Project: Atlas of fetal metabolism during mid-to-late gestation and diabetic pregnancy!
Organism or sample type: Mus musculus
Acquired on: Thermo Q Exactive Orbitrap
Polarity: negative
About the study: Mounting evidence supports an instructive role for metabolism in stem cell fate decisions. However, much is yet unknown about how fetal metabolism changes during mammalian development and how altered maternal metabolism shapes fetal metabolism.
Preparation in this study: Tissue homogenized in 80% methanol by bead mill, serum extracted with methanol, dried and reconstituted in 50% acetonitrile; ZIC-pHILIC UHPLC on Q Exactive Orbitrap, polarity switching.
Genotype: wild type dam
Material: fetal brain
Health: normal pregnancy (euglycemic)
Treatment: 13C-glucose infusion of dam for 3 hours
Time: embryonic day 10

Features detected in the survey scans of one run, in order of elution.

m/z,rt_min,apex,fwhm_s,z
183.0295,0.26,9.4e4,51,-
182.9279,0.33,1.9e4,30,-
166.0604,0.38,2.0e4,58,-
79.9555,0.43,3.0e4,57,-
182.9785,0.61,2.0e4,14,-
166.0646,0.66,1.5e4,17,-
184.8931,0.88,3.1e4,44,-
165.9962,0.88,2.6e4,44,-
167.0525,0.88,2.0e4,44,-
166.0314,0.88,2.0e4,30,-
148.9511,0.88,9.1e3,34,-
182.9297,0.94,4.3e4,57,-
184.9368,0.94,1.5e4,24,-
166.0646,0.94,1.5e4,17,-
182.9379,1.00,6.4e4,37,-
166.1092,1.11,2.5e4,21,-
166.0472,1.11,1.8e4,44,-
411.0884,1.23,1.1e4,54,-
806.4957,1.39,2.2e5,20,-
788.5183,1.44,2.4e5,12,-
746.5106,1.44,2.3e5,23,-
740.5201,1.44,2.3e5,26,-
367.3574,1.44,1.9e5,17,-
758.4953,1.44,1.8e5,17,-
742.5372,1.44,1.6e5,37,-
283.2980,1.49,2.6e5,28,-
121.3210,1.49,2.5e5,20,-
421.2252,1.49,2.2e5,26,-
892.5685,1.49,2.2e5,14,-
353.1991,1.49,2.0e5,20,-
564.3426,1.49,2.0e5,20,-
77.4778,1.49,1.9e5,17,-
714.5059,1.49,1.6e5,34,-
732.4798,1.49,1.1e5,12,-
284.1415,1.53,2.6e5,26,-
641.5710,1.53,2.5e5,20,-
327.2317,1.53,2.4e5,20,-
323.1681,1.53,2.0e5,23,-
183.0099,1.53,1.9e5,23,-
373.1683,1.53,1.6e5,28,-
309.1524,1.53,1.6e5,20,-
241.0542,1.53,1.4e5,23,-
547.4228,1.53,1.3e5,11,-
335.1520,1.53,1.1e5,17,-
121.5719,1.53,1.0e5,14,-
337.3104,1.58,2.6e5,26,-
275.1679,1.58,2.4e5,20,-
375.3106,1.58,2.4e5,20,-
739.5098,1.58,1.9e5,29,-
750.5419,1.58,1.9e5,34,-
227.1552,1.58,1.8e5,17,-
763.5580,1.58,1.8e5,34,-
337.2046,1.58,1.7e5,20,-
843.5906,1.58,1.7e5,20,-
527.2626,1.58,1.7e5,23,-
327.1628,1.58,1.6e5,23,-
716.5212,1.58,1.5e5,37,-
182.8974,1.58,1.4e5,68,-
510.2835,1.58,1.3e5,29,-
678.2955,1.58,1.1e5,17,-
741.5241,1.58,1.0e5,20,-
310.3110,1.62,2.5e5,28,-
418.3167,1.62,2.4e5,29,-
225.1851,1.62,2.4e5,9,-
840.5366,1.62,2.3e5,29,-
303.1988,1.62,2.3e5,26,-
270.2071,1.62,2.3e5,17,-
145.0492,1.62,2.3e5,26,-
417.3214,1.62,2.2e5,26,-
307.2749,1.62,2.0e5,25,-
255.0872,1.62,1.7e5,26,-
323.2692,1.62,1.7e5,20,-
243.1961,1.62,1.4e5,17,-
285.2425,1.62,1.3e5,17,-
233.1540,1.62,1.3e5,37,-
183.0281,1.62,1.2e5,62,-
341.2695,1.62,1.2e5,25,-
70.3169,1.62,1.1e5,23,-
278.1252,1.67,2.4e5,20,-
241.1803,1.67,2.3e5,14,-
767.5270,1.67,2.3e5,34,-
313.2374,1.67,2.2e5,23,-
394.2798,1.67,2.0e5,31,-
213.1486,1.67,1.9e5,20,-
463.1647,1.67,1.2e5,26,-
287.2219,1.67,1.2e5,14,-
199.1328,1.72,2.4e5,17,-
395.2734,1.72,1.9e5,34,-
322.2382,1.72,1.6e5,23,-
239.1286,1.72,1.1e5,29,-
255.2062,1.77,2.2e5,34,-
326.2329,1.77,2.0e5,23,-
283.2330,1.77,1.8e5,28,-
187.1327,1.77,1.7e5,23,-
721.3966,1.77,1.2e5,17,-
238.1077,1.77,1.0e5,101,-
580.3235,1.82,2.4e5,20,-
270.1161,1.82,1.9e5,20,-
452.2769,1.82,1.6e5,20,-
433.1514,1.82,1.4e5,31,-
201.1484,1.82,1.2e5,11,-
271.1189,1.82,7.7e4,23,-
213.1122,1.87,2.3e5,23,-
280.3256,1.87,2.2e5,17,-
185.1171,1.87,2.1e5,17,-
227.1279,1.87,1.7e5,26,-
99.0437,1.87,1.7e5,17,-
150.9469,1.87,1.1e5,14,-
896.5977,1.87,1.1e5,17,-
200.0917,1.87,7.5e4,23,-
253.0714,1.91,1.9e5,14,-
136.0389,1.91,1.9e5,14,-
257.1386,1.91,1.2e5,20,-
156.1017,1.91,1.2e5,12,-
836.5386,1.91,1.1e5,14,-
894.5838,1.91,8.2e4,14,-
271.1542,1.91,8.2e4,20,-
127.0750,1.96,2.6e5,9,-
173.1170,1.96,2.5e5,14,-
164.9767,1.96,2.2e5,12,-
145.0856,1.96,2.0e5,9,-
213.1597,1.96,1.9e5,12,-
183.1014,1.96,1.7e5,20,-
201.1121,1.96,1.4e5,17,-
194.9873,1.96,1.2e5,9,-
239.0916,1.96,1.1e5,20,-
182.9353,1.96,9.3e4,39,-
243.1228,1.96,9.2e4,17,-
213.0760,1.96,8.6e4,14,-
241.1073,1.96,8.3e4,14,-
197.0808,1.96,8.2e4,15,-
211.0964,1.96,7.3e4,14,-
182.9703,1.96,6.6e4,24,-
187.0963,2.01,2.2e5,40,-
271.1913,2.01,2.2e5,29,-
283.1184,2.01,2.2e5,17,-
185.0806,2.01,2.1e5,14,-
154.0859,2.01,2.1e5,14,-
173.0806,2.01,1.8e5,15,-
143.0699,2.01,1.6e5,45,-
140.0703,2.01,1.5e5,49,-
215.0913,2.01,1.3e5,12,-
169.0857,2.01,1.2e5,17,-
229.1437,2.01,1.1e5,23,-
289.1288,2.01,1.0e5,12,-
146.0234,2.01,1.0e5,49,-
175.0962,2.01,8.6e4,9,-
259.1179,2.01,7.6e4,12,-
229.1073,2.01,6.7e4,21,-
357.0606,2.06,2.1e5,12,-
165.0544,2.06,1.9e5,27,-
220.0639,2.06,1.3e5,21,-
420.2955,2.06,6.5e4,18,-
137.0230,2.10,1.2e5,18,-
180.0324,2.10,1.1e5,15,-
182.9891,2.10,1.0e5,59,-
184.0601,2.10,7.8e4,71,-
213.9625,2.10,6.1e4,15,-
192.0654,2.10,5.9e4,24,-
310.1289,2.10,5.7e4,43,-
79.9554,2.10,3.4e4,24,-
188.0916,2.15,2.4e5,52,1
172.9901,2.15,2.1e5,18,-
171.0108,2.15,1.5e5,18,-
113.0228,2.15,6.6e4,49,-
150.0546,2.15,5.5e4,34,-
215.0551,2.15,5.1e4,18,-
156.0652,2.15,4.6e4,43,-
127.0386,2.15,2.6e4,12,-
91.0206,2.21,2.1e5,25,-
242.0064,2.21,1.7e5,16,-
214.9870,2.21,1.6e5,16,-
206.0212,2.21,1.0e5,22,-
665.2996,2.21,8.3e4,22,-
183.0302,2.21,7.3e4,16,-
103.0750,2.21,6.8e4,25,-
206.1385,2.26,4.0e4,31,-
121.0616,2.31,2.2e5,12,-
139.0057,2.31,5.7e4,62,-
189.0294,2.31,5.1e4,47,-
296.0813,2.31,4.5e4,25,-
204.1229,2.31,4.4e4,25,-
178.0132,2.31,2.5e4,12,-
182.9704,2.36,8.3e4,68,-
118.0395,2.36,8.1e4,16,-
170.0810,2.36,8.0e4,58,-
116.9269,2.36,6.8e4,68,-
170.1002,2.36,5.8e4,59,-
121.0750,2.36,3.1e4,44,-
121.0205,2.41,2.5e5,34,-
121.0172,2.41,2.3e5,31,-
134.0457,2.41,2.0e5,37,1
149.0264,2.41,7.1e4,37,-
205.1071,2.41,4.0e4,28,-
116.0420,2.41,3.2e4,43,-
169.0240,2.41,3.0e4,47,-
167.0525,2.41,2.6e4,209,-
168.0488,2.46,1.4e5,281,-
237.0905,2.46,1.1e5,68,-
182.9544,2.46,8.6e4,43,-
182.9908,2.46,8.2e4,37,-
241.0821,2.46,7.2e4,28,-
158.0809,2.46,6.2e4,56,-
116.0703,2.46,3.9e4,22,-
221.1020,2.46,2.4e4,31,-
188.9851,2.51,2.3e5,16,-
125.0340,2.51,1.7e5,40,1
173.0344,2.51,1.0e5,44,-
120.0201,2.51,4.4e4,31,-
79.9554,2.51,4.0e4,50,-
325.5766,2.51,3.3e4,25,-
192.0489,2.51,2.9e4,40,-
255.3386,2.51,2.8e4,25,-
166.0765,2.51,2.2e4,19,-
154.9971,2.57,2.1e5,19,-
122.0157,2.57,1.3e5,16,-
93.0332,2.57,9.4e4,47,-
115.0019,2.57,9.2e4,25,-
99.0436,2.57,8.5e4,47,-
161.0807,2.57,3.8e4,66,-
187.0599,2.57,3.6e4,94,-
217.0707,2.57,3.2e4,37,-
237.1329,2.57,2.6e4,31,-
306.0755,2.57,1.9e4,22,-
176.0374,2.62,1.4e5,40,-
108.0202,2.62,5.3e4,28,-
132.8664,2.62,4.9e4,25,-
232.1180,2.62,3.6e4,41,-
272.0179,2.62,3.6e4,73,-
186.0759,2.62,3.1e4,43,-
259.1176,2.62,2.4e4,31,-
205.0244,2.62,2.2e4,47,-
96.0077,2.67,6.8e4,63,-
122.0270,2.67,6.2e4,31,-
99.0073,2.67,4.6e4,62,-
253.0856,2.67,3.6e4,257,-
114.9351,2.67,3.3e4,28,-
130.0132,2.67,3.0e4,31,-
151.0498,2.72,1.0e5,28,-
361.0451,2.72,9.3e4,50,-
123.9008,2.72,5.4e4,95,-
185.0442,2.72,3.8e4,62,-
166.9561,2.72,3.2e4,98,-
231.1341,2.72,3.2e4,31,-
119.0236,2.72,3.1e4,28,-
105.0542,2.72,3.0e4,270,-
315.1341,2.72,2.7e4,79,-
242.9819,2.78,2.5e5,38,-
194.0117,2.78,1.7e5,35,1
211.0365,2.78,4.0e4,28,-
105.9345,2.78,3.6e4,47,-
112.0388,2.78,3.4e4,92,-
166.0131,2.78,3.1e4,38,-
358.0640,2.78,2.5e4,28,-
208.9336,2.78,2.2e4,47,-
138.0546,2.83,1.2e5,41,-
137.0342,2.83,8.8e4,47,-
116.9581,2.83,4.9e4,273,-
144.0652,2.83,4.2e4,35,-
197.0217,2.83,3.0e4,25,-
155.1065,2.83,1.9e4,60,-
192.0324,2.88,6.1e4,47,-
151.0055,2.88,4.2e4,28,-
188.9382,2.88,4.0e4,114,-
182.9291,2.88,3.7e4,62,-
127.0388,2.88,3.0e4,47,-
292.1396,2.88,2.7e4,57,-
124.9900,2.88,2.0e4,13,-
86.0233,2.88,1.6e4,92,-
111.0439,2.88,1.4e4,44,-
160.0237,2.88,1.4e4,32,-
121.0475,2.93,2.1e5,13,-
199.0599,2.93,9.6e4,22,-
155.0700,2.93,8.3e4,22,-
136.0139,2.93,7.6e4,25,-
177.0215,2.93,5.3e4,28,-
154.0622,2.93,4.7e4,13,-
162.0296,2.93,3.2e4,44,-
153.9802,2.93,3.1e4,41,-
113.0341,2.93,2.8e4,35,-
152.0340,2.93,2.7e4,241,-
377.1411,2.98,4.2e4,149,-
119.0702,2.98,4.0e4,28,-
263.0432,2.98,3.9e4,28,-
168.0652,2.98,3.4e4,48,-
215.0462,2.98,3.1e4,140,-
290.0286,2.98,3.1e4,98,-
397.1715,2.98,2.5e4,19,-
182.0084,2.98,2.2e4,22,-
151.0152,2.98,2.1e4,45,-
114.0545,2.98,2.0e4,99,-
281.0885,2.98,1.9e4,32,-
410.0410,2.98,1.8e4,80,-
230.0764,2.98,1.8e4,25,-
261.1489,2.98,1.2e4,19,-
227.0663,3.04,1.4e5,28,1
172.0966,3.04,1.3e5,57,-
250.0359,3.04,1.2e5,155,-
122.9660,3.04,7.2e4,146,-
290.0624,3.04,5.3e4,28,-
255.0874,3.04,4.0e4,41,-
160.0965,3.04,4.0e4,60,-
230.1387,3.04,3.2e4,50,-
186.1489,3.04,3.1e4,44,-
355.0968,3.04,2.2e4,85,-
127.0749,3.04,2.0e4,63,-
312.0104,3.04,1.9e4,73,-
320.8945,3.04,1.9e4,67,-
201.0868,3.04,1.7e4,41,-
161.0077,3.04,1.5e4,19,-
249.0487,3.04,1.4e4,19,-
168.9982,3.04,1.4e4,25,-
183.0297,3.09,9.1e4,13,-
182.8989,3.09,8.1e4,22,-
182.9546,3.09,7.9e4,50,-
213.0109,3.09,4.5e4,41,-
197.9622,3.09,3.8e4,25,-
220.9352,3.09,3.1e4,95,-
162.0217,3.09,2.7e4,38,-
89.0504,3.09,2.4e4,44,-
445.0771,3.09,2.2e4,22,-
275.9344,3.09,1.7e4,63,-
228.9309,3.09,1.6e4,41,-
188.1555,3.09,1.6e4,22,-
127.0134,3.09,1.5e4,57,-
100.0390,3.09,1.4e4,57,-
107.9328,3.09,1.3e4,32,-
277.1187,3.09,1.3e4,29,-
136.9978,3.14,2.0e5,22,1
138.0182,3.14,1.3e5,45,-
105.0429,3.14,1.8e4,57,-
103.0134,3.14,1.5e4,35,-
145.0129,3.14,1.4e4,16,-
140.9642,3.14,1.2e4,48,-
120.9919,3.19,1.9e5,22,-
204.0655,3.19,1.3e5,32,1
80.9637,3.19,5.5e4,434,-
158.0446,3.19,4.3e4,48,-
136.0390,3.19,1.8e4,48,-
376.1213,3.19,1.5e4,35,-
446.1767,3.25,5.3e4,29,1
103.0496,3.25,2.4e4,22,-
166.0755,3.25,2.1e4,41,-
119.9747,3.25,1.8e4,22,-
260.1286,3.25,1.5e4,85,-
232.1455,3.25,1.3e4,31,-
154.0132,3.30,9.3e4,29,-
136.9900,3.30,9.2e4,32,-
223.0749,3.30,4.9e4,38,-
207.0650,3.30,4.0e4,25,-
436.1131,3.30,3.3e4,32,-
252.0869,3.30,3.2e4,51,-
138.9861,3.30,2.6e4,76,-
140.9767,3.30,2.1e4,79,-
103.0422,3.30,1.6e4,22,-
103.0274,3.35,2.5e4,32,-
218.1402,3.35,2.5e4,22,-
186.0394,3.35,2.5e4,42,-
390.9682,3.35,2.2e4,35,-
166.0604,3.35,1.9e4,54,-
259.9201,3.35,1.2e4,45,-
470.0443,3.35,1.2e4,22,-
179.0338,3.41,1.3e5,35,-
182.9357,3.41,9.7e4,48,-
142.9972,3.41,7.2e4,16,-
163.0702,3.41,6.8e4,42,-
218.0669,3.41,4.5e4,26,-
182.9963,3.41,3.9e4,44,-
218.1872,3.41,3.7e4,54,-
266.0889,3.41,3.4e4,39,-
254.0794,3.41,3.0e4,42,-
177.0755,3.41,2.5e4,92,-
470.0075,3.41,1.9e4,83,-
180.0289,3.41,1.8e4,51,-
152.5334,3.41,1.5e4,38,-
353.1015,3.41,1.3e4,13,-
392.0678,3.46,1.7e5,35,1
240.0845,3.46,1.5e5,45,1
194.9048,3.46,7.7e4,13,-
139.0135,3.46,5.7e4,29,-
212.0012,3.46,5.2e4,19,-
259.0136,3.46,5.1e4,54,-
262.0665,3.46,3.3e4,48,-
128.0088,3.46,2.3e4,23,-
215.0665,3.46,2.2e4,61,-
166.0807,3.46,2.1e4,29,-
94.9689,3.46,1.9e4,45,-
114.0288,3.46,1.5e4,29,-
200.0917,3.46,1.5e4,48,-
107.0488,3.46,1.4e4,42,-
255.0973,3.46,1.2e4,23,-
306.0758,3.46,1.2e4,35,-
108.0440,3.46,1.1e4,22,-
185.0556,3.46,9.7e3,19,-
437.2129,3.51,2.5e5,32,1
90.0174,3.51,2.0e5,32,-
281.0983,3.51,1.3e5,54,-
322.0761,3.51,7.3e4,45,-
400.0532,3.51,6.7e4,41,-
429.1898,3.51,6.1e4,42,-
